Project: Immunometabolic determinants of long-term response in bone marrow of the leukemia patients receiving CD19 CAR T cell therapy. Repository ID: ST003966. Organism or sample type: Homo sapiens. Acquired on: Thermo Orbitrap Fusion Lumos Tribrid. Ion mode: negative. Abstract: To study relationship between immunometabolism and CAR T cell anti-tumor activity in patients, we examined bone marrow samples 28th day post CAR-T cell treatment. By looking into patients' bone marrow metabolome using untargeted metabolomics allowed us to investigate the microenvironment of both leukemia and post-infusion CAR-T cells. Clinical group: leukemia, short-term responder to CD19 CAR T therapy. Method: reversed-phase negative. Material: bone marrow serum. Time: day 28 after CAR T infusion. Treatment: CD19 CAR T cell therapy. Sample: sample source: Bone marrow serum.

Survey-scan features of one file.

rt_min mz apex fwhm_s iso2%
11.64 128.929 3.3e5 30 -
11.65 393.278 9.7e5 2 -
11.65 157.051 5.2e5 11 -
11.65 613.445 4.0e5 2 -
11.65 523.377 3.3e5 2 -
11.65 273.134 3.2e5 3 -
11.65 437.364 3.1e5 5 -
11.65 187.061 3.1e5 2 -
11.65 520.409 5.6e5 14 -
11.65 435.348 5.4e5 6 -
11.65 287.114 3.0e5 4 -
11.66 567.463 9.0e5 10 -
11.66 317.023 2.5e5 8 -
11.67 515.034 2.9e5 3 -
11.67 525.056 2.6e5 6 -
11.67 455.034 2.3e5 6 -
11.68 449.043 3.0e5 32 -
11.68 320.980 2.8e5 8 -
11.70 224.996 3.1e5 6 -
11.70 525.037 2.9e5 12 -
11.70 243.006 2.7e5 8 -
11.71 541.051 2.9e5 4 -
11.71 495.046 2.3e5 6 -
11.71 641.045 2.7e5 2 -
11.72 318.982 7.6e5 112 -
11.72 375.026 2.6e5 4 -
11.73 581.045 3.3e5 6 -
11.73 591.049 2.3e5 3 -
11.75 425.364 9.4e5 5 -
11.75 545.421 6.2e5 4 -
11.76 441.395 6.8e5 2 -
11.77 531.047 2.3e5 4 -
11.78 280.984 7.7e5 43 -
11.78 344.980 5.5e5 70 -
11.78 212.998 3.3e5 24 -
11.78 599.015 3.0e5 4 -
11.78 427.040 2.5e5 5 -
11.79 615.461 9.0e5 19 -
11.79 451.380 5.5e5 4 -
11.79 595.435 3.3e5 5 -
11.79 540.993 2.6e5 10 -
11.79 102.932 2.2e5 5 -
11.79 219.005 2.2e5 6 -
11.79 545.044 2.2e5 3 -
11.80 515.411 6.7e5 3 -
11.80 522.425 3.7e5 9 -
11.80 502.399 3.6e5 9 -
11.80 621.038 2.8e5 7 -
11.80 641.045 2.4e5 4 -
11.82 645.020 2.7e5 11 -
11.82 651.028 2.7e5 7 -
11.83 591.028 2.6e5 8 -
11.83 605.006 2.5e5 8 -
11.84 539.432 5.5e5 5 -
11.84 243.006 2.9e5 4 -
11.84 228.994 2.6e5 4 -
11.86 162.982 3.1e5 9 -
11.86 665.043 2.9e5 6 -
11.86 504.993 2.8e5 10 -
11.87 256.985 5.5e5 136 -
11.87 493.390 3.8e5 2 -
11.87 591.048 2.8e5 4 -
11.87 277.010 2.8e5 9 -
11.88 521.421 1.1e6 18 -
11.88 517.388 5.6e5 4 -
11.88 326.188 3.5e5 27 -
11.90 216.989 3.2e5 14 -
11.90 575.035 3.1e5 17 -
11.91 376.986 9.7e5 111 -
11.91 270.981 3.8e5 56 -
11.91 525.037 3.1e5 18 -
11.91 671.036 3.1e5 6 -
11.91 575.054 3.0e5 19 -
11.91 693.037 2.9e5 6 -
11.91 515.034 2.8e5 11 -
11.91 441.036 2.7e5 11 -
11.92 509.044 3.8e5 30 -
11.92 625.013 3.1e5 5 -
11.92 537.038 3.0e5 5 -
11.92 623.017 2.9e5 9 -
11.92 537.000 2.9e5 11 -
11.92 132.868 2.8e5 3 -
11.92 375.026 2.7e5 16 -
11.93 134.895 5.7e5 4 -
11.93 547.437 4.2e5 17 -
11.93 503.034 3.4e5 5 -
11.93 540.993 3.4e5 8 -
11.93 142.929 3.0e5 43 -
11.93 243.006 2.9e5 13 -
11.93 609.018 2.8e5 8 -
11.93 525.056 2.7e5 4 -
11.94 557.458 3.3e5 10 -
11.94 637.034 3.2e5 3 -
11.94 215.092 2.8e5 17 -
11.94 395.033 2.7e5 6 -
11.95 571.041 3.8e5 12 -
11.95 456.018 2.8e5 8 -
11.96 451.380 4.1e5 7 -
11.96 593.025 3.5e5 7 -
11.96 131.035 3.1e5 13 -
11.97 587.036 2.6e5 7 -
11.99 397.369 6.0e5 2 -
11.99 503.411 4.8e5 11 -
11.99 216.989 2.7e5 4 -
12.00 132.868 2.8e5 6 -
12.01 455.034 2.4e5 10 -
12.02 675.046 2.8e5 4 -
12.02 488.024 2.4e5 3 -
12.02 228.994 2.4e5 4 -
12.02 185.003 2.3e5 5 -
12.03 200.859 2.3e5 7 -
12.04 117.919 2.3e5 5 -
12.06 296.980 2.6e5 4 -
12.06 637.034 2.5e5 5 -
12.07 286.976 3.5e5 15 -
12.09 693.037 2.9e5 7 -
12.11 617.477 1.2e6 10 -
12.11 555.442 1.1e6 20 -
12.11 493.390 9.4e5 3 -
12.11 435.958 3.9e5 7 -
12.11 639.029 3.9e5 5 -
12.11 579.009 3.6e5 24 -
12.11 553.032 3.4e5 14 -
12.11 451.380 3.1e5 5 -
12.11 635.016 3.1e5 5 -
12.16 304.985 6.5e5 78 -
12.16 322.977 3.3e5 15 -
12.16 219.005 2.6e5 5 -
12.17 363.007 1.1e6 128 -
12.17 285.016 3.2e5 31 -
12.17 263.012 3.2e5 40 -
12.17 484.012 3.0e5 4 -
12.17 253.010 2.7e5 18 -
12.18 391.020 3.7e5 19 -
12.18 421.030 3.6e5 44 -
12.18 423.027 3.5e5 27 -
12.18 456.018 3.4e5 8 -
12.18 307.019 3.0e5 40 -
12.18 375.026 2.8e5 9 -
12.18 158.988 2.8e5 26 -
12.18 277.010 2.7e5 9 -
12.19 176.998 1.1e6 112 -
12.19 679.020 4.6e5 5 -
12.19 623.017 3.8e5 8 -
12.19 224.996 3.8e5 42 -
12.19 390.984 3.7e5 28 -
12.19 516.018 3.0e5 7 -
12.19 243.006 2.5e5 3 -
12.20 352.986 8.6e5 110 -
12.20 577.375 3.9e5 4 -
12.20 523.040 3.7e5 32 -
12.20 185.003 3.0e5 19 -
12.20 132.868 2.8e5 5 -
12.21 174.999 3.4e5 7 -
12.21 428.981 3.3e5 10 -
12.21 521.044 3.0e5 8 -
12.21 132.991 2.9e5 23 -
12.21 503.034 2.9e5 6 -
12.21 196.984 2.7e5 4 -
12.21 587.036 2.6e5 7 -
12.22 525.037 2.5e5 5 -
12.23 529.426 7.9e5 7 -
12.23 472.987 2.8e5 8 -
12.23 131.035 2.6e5 9 -
12.25 310.839 4.4e5 14 -
12.26 609.018 3.4e5 4 -
12.26 455.034 2.7e5 6 -
12.27 575.035 3.3e5 4 -
12.27 657.019 2.9e5 10 -
12.27 579.009 2.7e5 5 -
12.27 667.023 2.3e5 4 -
12.30 277.144 1.0e6 8 -
12.30 342.983 8.8e5 27 -
12.30 411.385 8.8e5 3 -
12.30 551.468 4.1e5 7 -
12.30 372.974 2.9e5 8 -
12.33 556.445 3.9e5 18 -
12.34 334.977 2.5e5 4 -
12.35 597.451 2.5e5 10 -
12.36 577.483 6.1e5 54 -
12.36 549.453 5.6e5 29 -
12.36 831.596 4.1e5 4 -
12.36 330.982 3.5e5 46 -
12.36 805.578 3.4e5 14 -
12.36 216.989 2.7e5 6 -
12.36 215.092 2.4e5 7 -
12.37 591.391 9.2e5 5 -
12.37 285.016 2.5e5 9 -
12.37 159.066 2.3e5 8 -
12.38 631.042 3.4e5 5 -
12.38 515.034 3.3e5 4 -
12.38 575.054 3.0e5 35 -
12.38 253.010 2.8e5 4 -
12.38 525.037 2.5e5 4 -
12.40 579.499 2.9e5 5 -
12.40 503.034 2.7e5 8 -
12.40 545.044 2.5e5 6 -
12.41 625.050 3.7e5 11 -
12.42 675.046 2.6e5 5 -
12.44 286.976 7.3e5 10 -
12.45 617.477 3.4e5 7 -
12.45 277.010 3.1e5 4 -
12.45 334.977 3.0e5 5 -
12.46 208.984 4.2e5 54 -
12.46 391.020 3.3e5 9 -
12.46 421.029 3.3e5 10 -
12.47 392.998 8.8e5 78 -
12.47 310.977 6.3e5 7 -
12.47 142.929 3.1e5 12 -
12.47 363.027 3.1e5 9 -
12.47 455.034 2.8e5 5 -
12.48 131.035 3.2e5 3 -
12.48 506.014 3.1e5 6 -
12.48 515.034 2.9e5 5 -
12.48 308.979 2.9e5 6 -
12.49 339.200 8.1e5 25 -
12.49 523.040 3.9e5 19 -
12.50 579.010 3.7e5 8 -
12.50 372.974 3.4e5 5 -
12.50 831.596 3.3e5 3 -
12.50 493.049 3.0e5 7 -
12.52 581.527 4.1e5 6 -
12.54 538.021 2.9e5 6 -
12.55 705.022 3.7e5 5 -
12.55 663.011 3.1e5 6 -
12.56 673.015 3.4e5 3 -
12.60 360.992 6.9e5 78 -
12.61 428.981 3.6e5 4 -
12.61 423.027 2.9e5 6 -
12.62 463.022 1.1e6 132 -
12.63 625.050 5.0e5 18 -
12.64 415.002 1.2e6 78 -
12.64 394.995 9.9e5 50 -
12.64 348.992 8.2e5 80 -
12.64 501.018 7.9e5 36 -
12.64 400.987 7.6e5 49 -
12.64 340.985 7.4e5 67 -
12.64 328.986 5.6e5 77 -
12.64 378.983 5.5e5 36 -
12.64 370.978 5.1e5 25 -
12.64 236.996 4.9e5 79 -
12.64 593.025 4.0e5 6 -
12.64 380.979 3.9e5 8 -
12.64 489.037 3.6e5 8 -
12.65 511.003 1.3e6 32 -
12.65 463.002 1.3e6 57 -
12.65 493.012 1.3e6 67 -
12.65 430.996 1.3e6 38 -
12.65 436.987 1.2e6 36 -
12.65 380.998 1.2e6 110 -
12.65 525.019 1.2e6 36 -
12.65 461.006 1.2e6 78 -
12.65 428.999 1.2e6 111 -
12.65 567.028 1.2e6 32 -
12.65 396.992 1.1e6 39 -
12.65 384.993 1.1e6 111 -
12.65 611.035 1.1e6 32 -
12.65 382.995 1.1e6 111 -
12.65 561.037 1.0e6 54 -
12.65 425.005 9.8e5 67 -
12.65 372.991 9.5e5 54 -
12.65 557.025 9.5e5 38 -
12.65 615.046 9.3e5 20 -
12.65 446.990 8.9e5 36 -
12.65 599.036 8.8e5 24 -
12.65 454.996 8.6e5 40 -
12.65 404.999 8.4e5 74 -
12.65 486.984 8.3e5 26 -
12.65 559.022 8.3e5 39 -
12.65 528.994 8.1e5 30 -
12.65 362.989 7.3e5 54 -
12.65 364.985 6.9e5 51 -
12.65 330.982 5.8e5 28 -
12.65 655.024 5.7e5 5 -
12.65 356.979 4.5e5 56 -
12.65 509.044 4.0e5 17 -
12.65 431.033 3.8e5 9 -
12.65 542.991 3.8e5 6 -
12.65 707.049 3.2e5 7 -
12.66 447.009 1.2e6 68 -
12.66 477.018 1.1e6 119 -
12.66 437.005 1.0e6 51 -
12.66 469.011 8.5e5 52 -
12.66 410.990 7.0e5 39 -
12.66 404.981 6.3e5 72 -
12.66 394.977 5.5e5 26 -
12.66 581.045 5.4e5 26 -
12.66 687.032 5.2e5 13 -
12.66 294.983 4.7e5 90 -
12.66 737.029 4.4e5 5 -
12.66 675.010 4.2e5 4 -
12.66 653.045 3.3e5 8 -
12.67 144.992 1.2e6 108 -
12.67 402.984 9.8e5 35 -
12.67 398.990 9.4e5 78 -
12.67 549.038 7.4e5 38 -
12.67 134.895 5.1e5 11 -
12.67 637.035 4.5e5 13 -
12.67 320.979 3.8e5 51 -
12.67 385.030 3.7e5 10 -
12.68 162.999 4.8e5 56 -
12.68 520.987 4.1e5 4 -
12.68 553.032 3.8e5 4 -
12.68 523.040 3.6e5 4 -
12.69 643.004 4.6e5 6 -
12.69 597.056 4.5e5 19 -
12.69 306.982 3.8e5 51 -
12.69 173.003 3.5e5 7 -
12.70 224.997 3.7e5 8 -
12.71 517.031 1.1e6 64 -
12.71 457.012 1.0e6 36 -
12.71 427.003 8.7e5 112 -
12.71 593.045 7.1e5 21 -
12.71 388.986 7.0e5 78 -
12.71 316.985 6.5e5 78 -
12.71 390.983 6.2e5 30 -
12.71 416.981 5.1e5 42 -
12.71 568.986 4.5e5 3 -
12.71 641.026 4.4e5 5 -
12.71 719.037 4.3e5 12 -
12.71 587.036 4.2e5 24 -
12.71 164.997 3.9e5 7 -
12.71 610.997 3.8e5 6 -
12.71 531.047 3.7e5 5 -
12.71 506.014 3.7e5 8 -
12.72 595.495 1.2e6 5 -
12.72 491.016 8.6e5 67 -
12.72 623.036 3.7e5 6 -
12.74 647.051 5.1e5 16 -
12.74 190.994 5.1e5 111 -
12.74 253.010 3.9e5 4 -
12.74 525.037 3.7e5 10 -
12.75 309.174 6.1e5 7 -
12.75 229.009 4.0e5 8 -
12.80 432.993 1.1e6 57 -
12.80 707.017 4.8e5 5 -
12.80 258.981 4.3e5 5 -
12.80 231.932 3.7e5 11 -
12.81 452.999 1.2e6 39 -
12.81 226.995 1.2e6 73 -
12.81 497.006 1.1e6 38 -
12.81 464.999 1.1e6 50 -
12.81 480.993 1.0e6 38 -
12.81 487.002 9.2e5 32 -
12.81 499.021 8.9e5 67 -
12.81 591.010 8.6e5 26 -
12.81 442.996 8.6e5 39 -
12.81 414.984 5.8e5 37 -
12.81 563.034 5.3e5 29 -
12.81 311.014 4.3e5 3 -
12.81 513.037 4.2e5 6 -
12.81 515.034 3.5e5 7 -
12.82 577.012 1.1e6 27 -
12.82 529.012 1.0e6 31 -
12.82 561.019 7.7e5 23 -
12.82 649.032 7.5e5 22 -
12.82 146.987 6.4e5 79 -
12.82 691.043 5.7e5 19 -
12.82 197.003 4.7e5 73 -
12.82 721.031 4.3e5 5 -
12.82 673.013 4.2e5 5 -
12.83 494.991 7.0e5 26 -
12.83 627.008 6.9e5 11 -
12.83 641.025 6.7e5 7 -
12.83 729.016 4.8e5 7 -
12.83 464.981 4.3e5 26 -
12.83 331.021 3.5e5 5 -
12.84 549.018 9.8e5 25 -
12.84 581.025 7.5e5 27 -
12.84 450.984 6.8e5 33 -
12.84 438.983 5.4e5 32 -
12.84 641.046 4.7e5 9 -
12.84 580.443 4.6e5 6 -
12.84 566.015 3.7e5 9 -
12.85 395.190 1.2e6 5 -
12.85 667.023 1.1e6 15 -
12.85 577.032 1.1e6 36 -
12.85 545.006 1.0e6 31 -
12.85 507.009 1.0e6 32 -
12.85 475.002 1.0e6 37 -
12.85 607.023 9.8e5 23 -
12.85 573.020 9.7e5 21 -
12.85 643.041 9.5e5 25 -
12.85 276.991 9.4e5 112 -
12.85 420.993 9.0e5 68 -
12.85 511.021 8.9e5 54 -
12.85 489.018 8.4e5 36 -
12.85 482.990 8.2e5 32 -
12.85 675.046 7.7e5 25 -
12.85 496.987 7.5e5 31 -
12.85 422.990 7.0e5 33 -
12.85 228.990 6.5e5 107 -
12.85 589.032 6.4e5 36 -
12.85 279.163 6.0e5 4 -
12.85 731.035 5.7e5 2 -
12.85 564.993 5.4e5 7 -
12.85 473.283 5.0e5 5 -
12.85 631.042 4.5e5 29 -
12.86 661.031 1.3e6 21 -
12.86 581.007 1.3e6 22 -
